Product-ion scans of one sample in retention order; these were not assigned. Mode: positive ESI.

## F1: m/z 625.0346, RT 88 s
[(475.995,2); (477.990,4); (540.007,10); (558.017,4); (622.029,100); (623.032,18)]

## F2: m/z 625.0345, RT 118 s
[(393.972,2); (455.988,2); (475.995,3); (477.991,5); (540.007,11); (558.018,4); (622.029,100); (623.032,19)]

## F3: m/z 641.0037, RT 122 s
[(602.022,100)]

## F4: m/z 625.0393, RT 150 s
[(475.995,2); (477.990,4); (540.006,11); (558.018,4); (622.029,100); (623.032,19)]

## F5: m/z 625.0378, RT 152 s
[(455.989,2); (475.994,2); (477.990,4); (540.006,11); (558.016,3); (622.029,100); (623.032,18)]

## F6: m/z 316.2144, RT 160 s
[(84.086,4); (85.070,6); (99.049,10); (102.097,9); (115.043,15); (116.046,2); (123.121,5); (126.062,4); (128.112,4); (144.069,9); (159.070,50); (160.072,4); (176.097,19); (177.099,3); (184.171,3); (216.126,100); (217.129,12); (218.130,3); (260.152,2); (316.214,31)]

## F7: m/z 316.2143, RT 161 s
[(84.087,4); (85.070,5); (99.049,15); (102.097,9); (115.043,21); (123.121,6); (126.060,2); (144.070,7); (159.070,53); (160.074,3); (176.096,23); (216.127,100); (217.129,12); (260.150,3); (316.215,27)]

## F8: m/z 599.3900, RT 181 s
[(84.087,4); (123.119,10); (166.163,5); (184.174,35); (185.177,8); (216.127,48); (217.124,4); (242.140,7); (245.155,7); (285.187,9); (298.204,31); (299.204,6); (302.203,8); (385.271,22); (386.275,4); (499.300,14); (599.389,100)]

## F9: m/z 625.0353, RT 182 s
[(475.995,2); (477.990,4); (540.007,10); (558.018,4); (622.029,100); (623.032,19)]

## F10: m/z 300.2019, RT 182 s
[(81.076,12); (84.085,22); (85.070,15); (95.091,5); (99.050,24); (101.029,6); (102.096,20); (115.044,22); (123.121,41); (124.127,6); (126.059,14); (140.148,6); (143.099,100); (144.069,10); (145.053,56); (146.061,6); (156.105,12); (159.070,56); (169.101,11); (202.111,90); (203.116,8); (216.126,74); (217.129,6); (227.142,28); (242.141,8); (245.152,45); (246.158,5); (250.157,6)]

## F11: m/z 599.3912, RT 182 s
[(123.120,9); (166.163,8); (184.173,53); (185.177,8); (202.110,8); (216.126,62); (242.136,6); (285.188,16); (298.204,56); (299.205,12); (302.197,14); (385.269,23); (386.279,6); (459.271,5); (485.288,6); (499.303,23); (567.364,22); (599.391,100)]

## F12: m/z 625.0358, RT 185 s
[(475.994,2); (477.990,4); (540.006,11); (558.017,4); (622.029,100); (623.032,18)]

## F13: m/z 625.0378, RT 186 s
[(475.993,2); (477.991,4); (540.007,10); (558.016,3); (622.029,100); (623.032,18)]

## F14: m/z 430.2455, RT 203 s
[(81.077,3); (84.086,3); (99.050,4); (102.096,4); (115.044,10); (123.121,14); (159.069,31); (160.073,2); (176.096,4); (216.127,100); (217.129,10); (242.142,5); (430.246,13)]

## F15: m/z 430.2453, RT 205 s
[(81.076,4); (84.087,3); (99.049,6); (102.096,6); (115.044,16); (123.122,16); (159.069,35); (160.073,3); (176.096,3); (216.127,100); (217.129,12); (242.142,7); (430.246,10)]

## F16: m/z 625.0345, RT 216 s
[(455.988,2); (475.994,2); (477.989,4); (540.007,10); (558.017,4); (622.029,100); (623.032,18)]

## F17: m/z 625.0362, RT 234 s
[(475.995,2); (477.990,4); (540.006,10); (558.017,4); (622.029,100); (623.032,19)]

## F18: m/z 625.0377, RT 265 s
[(475.994,2); (477.990,4); (540.007,10); (558.017,3); (622.029,100); (623.032,18)]

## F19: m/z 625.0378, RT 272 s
[(475.994,2); (477.990,4); (540.006,10); (558.017,4); (622.029,100); (623.033,18)]

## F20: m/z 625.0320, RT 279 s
[(475.994,2); (477.990,4); (540.006,10); (558.018,4); (622.030,100); (623.032,18)]

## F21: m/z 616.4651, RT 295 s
[(117.098,19); (175.136,19); (245.936,12); (274.931,9); (291.941,10); (331.954,11); (336.957,10); (351.958,28); (393.970,28); (413.981,10); (415.982,15); (455.991,11); (475.987,32); (477.987,30); (540.007,100); (558.015,38); (602.028,9)]

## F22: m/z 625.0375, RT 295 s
[(475.994,2); (477.990,4); (540.006,11); (558.017,4); (622.029,100); (623.032,18)]

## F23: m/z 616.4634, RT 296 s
[(117.096,23); (289.946,19); (331.952,18); (351.962,9); (393.974,39); (413.974,21); (415.976,19); (455.992,11); (457.981,13); (475.999,30); (477.990,34); (540.007,100); (558.016,37)]

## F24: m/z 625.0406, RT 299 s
[(393.971,2); (475.994,2); (477.991,5); (540.006,11); (558.017,4); (622.029,100); (623.032,20)]

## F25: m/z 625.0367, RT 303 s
[(393.972,2); (455.988,2); (475.995,2); (477.990,4); (540.007,10); (558.018,4); (622.029,100); (623.032,19)]

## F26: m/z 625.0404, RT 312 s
[(393.971,2); (475.994,2); (477.990,4); (540.007,11); (558.017,4); (622.029,100); (623.032,20)]

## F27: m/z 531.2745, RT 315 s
[(111.048,3); (116.076,2); (118.091,10); (119.090,100); (120.094,9); (129.060,2); (133.070,11); (135.085,9); (145.105,3); (263.130,9); (437.195,9)]

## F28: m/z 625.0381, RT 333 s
[(477.989,4); (540.006,10); (558.017,4); (622.029,100); (623.032,19)]

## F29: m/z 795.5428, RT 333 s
[(795.546,100)]

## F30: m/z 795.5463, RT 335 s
[(795.544,100)]

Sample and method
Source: Staphylococcus aureus
Mass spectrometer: maXis
Preparation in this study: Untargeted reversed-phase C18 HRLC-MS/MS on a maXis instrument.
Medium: RPMI
Method: RP-C18 untargeted LC-MS/MS, maXis
Project: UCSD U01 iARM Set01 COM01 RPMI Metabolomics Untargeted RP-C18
